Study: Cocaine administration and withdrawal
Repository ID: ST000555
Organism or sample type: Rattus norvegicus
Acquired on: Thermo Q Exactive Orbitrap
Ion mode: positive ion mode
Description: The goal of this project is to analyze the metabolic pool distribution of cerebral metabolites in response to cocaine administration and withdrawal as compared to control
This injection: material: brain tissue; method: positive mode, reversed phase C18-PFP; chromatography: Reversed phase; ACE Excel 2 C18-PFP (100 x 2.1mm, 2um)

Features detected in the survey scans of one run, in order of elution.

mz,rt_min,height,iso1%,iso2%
296.2,5.61,8.8e4,-,-
335.3,5.61,7.2e4,-,-
301.3,5.61,6.8e4,-,-
427.4,5.61,5.9e4,41,26
333.2,5.61,5.2e4,-,-
279.3,5.61,3.5e4,-,-
191.2,5.61,7.1e4,-,-
692.3,5.61,4.2e4,-,-
449.7,5.61,4.2e4,-,-
271.2,5.61,3.5e4,-,-
643.8,5.61,3.2e4,-,-
204.2,5.62,2.7e4,-,-
461.4,5.63,3.2e4,-,-
398.2,5.64,7.0e4,-,-
256.3,5.65,4.9e4,-,-
403.4,5.65,3.7e4,-,-
752.4,5.65,2.9e4,59,-
346.2,5.65,1.2e5,-,-
351.3,5.65,8.9e4,-,-
643.3,5.65,5.7e4,49,-
341.0,5.65,5.2e4,-,-
732.5,5.65,4.1e4,-,-
593.6,5.65,3.7e4,-,-
363.3,5.65,3.3e4,-,-
754.5,5.65,3.1e4,50,-
553.4,5.65,3.0e4,55,-
646.2,5.65,2.9e4,-,-
552.5,5.65,2.7e4,-,-
563.4,5.66,6.0e4,-,-
718.4,5.66,4.2e4,-,-
547.5,5.66,3.1e4,-,-
567.2,5.66,3.0e4,-,-
340.3,5.66,2.9e4,-,-
593.3,5.66,2.7e4,-,-
343.1,5.67,7.7e4,-,-
345.1,5.67,6.2e4,-,-
565.2,5.67,6.1e4,-,-
713.3,5.67,6.0e4,38,-
352.3,5.67,5.9e4,-,-
464.4,5.67,4.7e4,-,-
479.2,5.67,4.5e4,-,-
603.6,5.67,3.8e4,-,-
710.3,5.67,3.4e4,46,-
655.7,5.67,3.2e4,-,-
334.0,5.67,3.1e4,-,-
463.3,5.67,2.9e4,-,-
931.7,5.67,2.9e4,-,-
344.3,5.67,1.2e5,-,-
325.2,5.67,7.6e4,-,-
336.4,5.67,7.3e4,-,-
354.4,5.67,5.2e4,-,-
342.2,5.67,5.0e4,-,-
282.5,5.67,5.0e4,-,-
708.4,5.67,4.3e4,-,-
691.4,5.67,3.4e4,-,-
709.3,5.67,3.3e4,-,-
906.2,5.67,3.0e4,-,-
432.3,5.67,2.9e4,-,-
562.7,5.67,2.8e4,-,-
749.8,5.67,2.8e4,-,-
864.8,5.67,2.8e4,-,-
353.4,5.68,1.3e5,-,-
347.3,5.68,5.4e4,-,-
976.7,5.68,3.2e4,-,-
683.9,5.68,2.8e4,-,-
305.3,5.69,8.6e4,-,-
361.3,5.69,6.4e4,-,-
643.1,5.69,4.9e4,-,-
690.2,5.69,3.0e4,-,-
923.5,5.69,3.0e4,-,-
719.3,5.69,2.9e4,-,-
614.6,5.69,2.7e4,-,-
359.3,5.69,4.2e4,-,-
103.2,5.69,3.9e4,-,-
922.5,5.69,3.0e4,-,-
471.5,5.70,2.8e4,-,-
96.3,5.72,1.2e5,-,-
339.3,5.72,6.1e4,-,-
733.5,5.72,5.3e4,-,-
366.3,5.72,5.0e4,-,-
693.2,5.72,3.6e4,-,-
888.4,5.72,3.5e4,-,-
491.6,5.72,3.3e4,-,-
152.2,5.72,3.1e4,-,-
476.1,5.72,3.1e4,-,-
353.3,5.72,1.2e5,-,-
337.3,5.72,1.0e5,30,-
315.2,5.72,5.4e4,-,-
590.9,5.72,3.3e4,-,-
476.9,5.72,3.1e4,-,-
365.2,5.72,3.0e4,-,-
490.6,5.72,2.9e4,-,-
331.3,5.73,6.6e4,-,-
821.8,5.73,4.5e4,-,-
303.4,5.73,3.3e4,-,-
298.2,5.74,4.8e4,-,-
282.1,5.75,2.7e4,-,-
381.5,5.76,7.8e4,-,-
361.2,5.76,5.8e4,-,-
538.3,5.76,4.9e4,46,-
372.3,5.76,4.4e4,-,-
369.4,5.77,1.2e5,-,-
383.5,5.77,4.3e4,-,-
440.2,5.77,3.2e4,-,-
308.2,5.77,4.7e4,-,-
309.2,5.77,2.8e4,-,-
313.2,5.78,2.8e4,-,-
315.1,5.79,8.7e4,-,-
282.9,5.79,5.4e4,-,-
324.2,5.79,4.2e4,-,-
329.4,5.79,4.1e4,-,-
363.2,5.79,3.9e4,-,-
305.4,5.79,3.8e4,-,-
362.2,5.79,3.7e4,-,-
665.7,5.79,2.8e4,-,-
157.2,5.79,2.8e4,-,-
314.3,5.79,2.7e4,-,-
192.3,5.80,3.9e4,-,-
299.5,5.80,3.8e4,-,-
239.3,5.80,2.9e4,-,-
332.1,5.81,6.5e4,-,-
269.0,5.81,3.6e4,-,-
145.2,5.82,8.5e4,-,-
165.0,5.82,6.8e4,-,-
196.9,5.82,4.0e4,-,-
193.1,5.82,3.1e4,-,-
274.8,5.82,2.9e4,-,-
249.2,5.82,2.8e4,-,-
101.2,5.83,8.6e4,-,-
203.1,5.83,3.5e4,-,-
288.1,5.84,3.9e4,-,-
234.1,5.84,2.8e4,-,-
848.4,5.84,1.3e5,-,-
167.1,5.84,1.2e5,-,-
642.0,5.84,7.9e4,-,-
899.5,5.84,6.0e4,50,-
613.6,5.84,4.9e4,-,-
633.5,5.84,4.7e4,-,-
872.5,5.84,3.9e4,-,-
582.4,5.84,3.8e4,-,-
903.7,5.84,3.7e4,76,-
675.7,5.84,3.3e4,-,-
631.5,5.84,3.1e4,-,-
905.9,5.84,2.9e4,89,-
210.2,5.84,2.8e4,-,-
601.5,5.84,2.8e4,-,-
492.1,5.84,2.7e4,-,-
375.0,5.85,5.9e4,-,-
614.1,5.85,5.7e4,-,-
598.4,5.85,5.0e4,-,-
828.7,5.85,4.7e4,-,-
632.3,5.85,3.9e4,-,-
647.5,5.85,3.2e4,-,-
556.3,5.85,3.0e4,-,-
924.5,5.85,3.0e4,88,-
466.6,5.85,2.9e4,-,-
136.2,5.85,2.8e4,-,-
407.7,5.85,2.7e4,-,-
416.7,5.86,9.1e4,-,-
815.7,5.86,7.9e4,71,-
374.2,5.86,4.8e4,-,-
284.3,5.86,4.8e4,-,-
408.5,5.86,4.4e4,-,-
634.3,5.86,3.3e4,57,-
905.7,5.86,3.0e4,84,-
592.4,5.86,2.7e4,-,-
406.4,5.86,2.6e4,-,-
849.5,5.87,7.3e4,50,-
372.9,5.87,4.1e4,-,-
887.5,5.87,3.2e4,-,-
608.4,5.88,1.1e5,-,-
610.3,5.88,6.7e4,-,-
619.4,5.88,5.9e4,-,-
851.6,5.88,5.0e4,-,-
884.5,5.88,4.2e4,-,-
614.4,5.88,4.1e4,-,-
927.7,5.88,4.1e4,-,-
593.3,5.88,3.8e4,-,-
817.7,5.88,3.6e4,-,-
901.5,5.88,3.3e4,-,-
390.3,5.88,3.2e4,-,-
449.6,5.88,3.2e4,-,-
921.9,5.88,3.1e4,-,-
758.5,5.88,2.7e4,-,-
894.8,5.88,2.6e4,-,-
621.1,5.89,7.3e4,43,-
827.7,5.89,7.3e4,-,-
716.3,5.89,6.6e4,49,-
160.4,5.89,5.8e4,-,-
603.4,5.89,5.6e4,-,-
372.2,5.89,5.5e4,-,-
373.2,5.89,4.7e4,-,-
407.4,5.89,4.3e4,-,-
853.7,5.89,4.2e4,78,-
885.8,5.89,3.9e4,-,-
618.4,5.89,3.7e4,-,-
623.2,5.89,3.5e4,-,-
637.6,5.89,3.2e4,51,-
780.5,5.89,3.0e4,-,-
401.3,5.89,3.0e4,-,-
